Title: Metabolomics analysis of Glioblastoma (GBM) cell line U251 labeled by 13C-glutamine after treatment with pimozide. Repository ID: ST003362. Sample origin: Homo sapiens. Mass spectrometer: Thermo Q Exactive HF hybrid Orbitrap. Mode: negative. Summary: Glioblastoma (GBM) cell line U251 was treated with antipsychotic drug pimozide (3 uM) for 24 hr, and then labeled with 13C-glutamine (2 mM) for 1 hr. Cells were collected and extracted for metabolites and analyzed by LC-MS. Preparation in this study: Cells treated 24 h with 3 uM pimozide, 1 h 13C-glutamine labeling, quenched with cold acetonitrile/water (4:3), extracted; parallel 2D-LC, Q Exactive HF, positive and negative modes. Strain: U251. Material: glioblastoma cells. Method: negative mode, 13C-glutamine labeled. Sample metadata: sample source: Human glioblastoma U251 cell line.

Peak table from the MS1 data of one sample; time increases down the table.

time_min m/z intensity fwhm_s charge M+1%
11.12 86.008 1.1e5 2 - -
11.14 195.033 2.7e5 8 - -
11.20 86.008 1.2e5 9 - -
11.23 168.836 4.6e5 72 - -
11.25 129.056 1.1e6 9 1 7
11.35 170.833 6.9e5 72 - -
11.36 172.831 4.9e5 72 - -
11.38 174.828 2.3e5 71 - -
11.42 167.038 1.6e5 7 1 7
11.46 86.008 1.2e5 12 - -
11.48 189.077 1.5e5 3 - -
11.49 271.085 1.9e5 5 - -
11.52 61.017 2.3e5 149 - -
11.54 205.071 2.4e5 4 - -
11.65 184.985 1.2e5 79 - -
11.69 101.061 1.9e5 3 - -
11.77 231.087 1.2e5 15 - -
11.79 171.066 2.0e5 4 - -
11.79 167.038 1.2e5 7 - -
11.84 129.056 1.1e6 8 1 7
11.88 201.077 2.3e5 5 - -
11.88 157.087 2.0e5 4 - -
11.88 160.842 1.7e5 70 - -
11.88 162.839 1.6e5 70 - -
11.91 60.016 4.2e5 102 - -
11.92 290.903 1.5e5 67 - -
11.97 218.103 4.3e5 3 1 9
12.10 207.032 1.9e5 8 1 13
12.10 131.071 1.1e5 4 - -
12.13 218.103 7.3e5 3 1 9
12.14 155.874 2.1e5 57 - -
12.15 288.908 1.7e5 36 - -
12.17 286.911 2.6e5 35 - -
12.17 232.924 1.3e5 21 1 11
12.17 157.872 1.5e5 61 - -
12.18 159.066 7.2e5 7 - -
12.19 171.066 2.3e5 7 - -
12.21 269.012 2.2e5 48 - -
12.22 150.007 5.0e5 53 - -
12.22 339.053 2.3e5 5 1 24
